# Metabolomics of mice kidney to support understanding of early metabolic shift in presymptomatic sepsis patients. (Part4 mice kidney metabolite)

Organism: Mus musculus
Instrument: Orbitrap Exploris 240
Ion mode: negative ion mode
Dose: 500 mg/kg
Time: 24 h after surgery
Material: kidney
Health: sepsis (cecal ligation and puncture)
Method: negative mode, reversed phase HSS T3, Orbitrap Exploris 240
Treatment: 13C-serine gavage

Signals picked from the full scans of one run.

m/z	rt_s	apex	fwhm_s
189.940	266	4.5e4	5
215.104	266	4.3e4	8
481.933	266	4.3e4	2
325.997	266	3.1e5	4
305.939	266	1.3e5	3
315.968	266	1.2e5	4
370.994	266	1.1e5	4
343.994	266	1.1e5	31
302.136	266	9.3e4	2
307.936	266	8.3e4	3
314.960	266	6.9e4	4
288.120	266	5.6e4	4
331.162	266	5.3e4	3
396.919	266	4.2e4	4
336.168	267	1.4e5	3
425.922	267	5.7e4	4
349.867	267	5.5e4	12
360.966	267	4.5e4	5
205.065	268	2.3e5	3
231.099	268	1.2e5	3
213.088	269	7.3e4	3
343.210	269	6.0e4	3
219.081	269	1.9e5	3
267.146	269	1.8e5	4
308.162	269	1.2e5	3
170.833	269	6.9e4	6
138.907	269	5.0e4	7
182.897	269	4.9e4	6
353.974	269	4.6e4	3
160.842	270	2.6e5	7
162.839	270	2.5e5	7
132.868	270	2.3e5	7
134.865	270	1.7e5	7
180.900	270	1.4e5	6
155.874	270	1.3e5	6
126.881	270	1.3e5	7
136.910	270	1.2e5	7
170.871	270	1.1e5	7
157.872	270	9.5e4	6
128.878	270	7.7e4	7
172.868	270	7.6e4	7
183.848	270	7.3e4	6
136.863	270	6.5e4	7
187.861	270	6.5e4	6
248.887	270	5.0e4	6
197.808	271	1.3e5	6
293.885	271	1.0e5	9
129.867	271	9.1e4	6
258.182	271	6.8e4	3
228.846	271	6.7e4	6
213.873	271	6.3e4	6
165.844	271	5.1e4	6
141.913	271	4.4e4	7
116.929	271	2.1e5	6
163.847	271	1.7e5	6
161.850	271	1.6e5	6
209.834	271	1.4e5	6
195.811	271	1.2e5	5
144.923	271	1.0e5	10
223.902	271	8.8e4	9
133.907	271	8.1e4	9
283.856	271	7.1e4	6
123.878	271	6.8e4	6
119.908	271	6.3e4	5
252.916	271	6.3e4	9
265.890	271	5.2e4	9
226.901	271	4.9e4	9
285.853	271	4.6e4	5
656.715	271	4.6e4	6
352.853	271	4.3e4	19
158.908	271	4.2e4	10
247.962	272	3.1e5	3
229.902	272	2.7e5	3
103.040	272	1.7e5	4
239.931	272	1.2e5	3
511.793	272	9.3e4	29
193.944	272	7.0e4	3
203.973	272	5.7e4	3
250.911	272	5.6e4	3
305.921	272	5.4e4	3
277.086	272	5.3e4	3
219.009	272	4.7e4	3
231.899	272	4.3e4	3
153.913	273	8.4e4	35
468.016	273	8.1e4	3
387.225	273	5.2e4	2
279.954	274	1.6e5	3
250.951	274	1.6e5	3
150.018	274	1.1e5	3
337.960	274	1.1e5	3
275.919	274	7.7e4	9
295.949	274	7.4e4	3
293.901	274	6.8e4	3
311.868	274	5.7e4	3
315.016	274	5.6e4	3
154.036	274	4.6e4	2
296.956	275	3.2e5	3
402.984	275	1.5e5	3
303.930	275	1.5e5	3
152.024	275	1.2e5	3
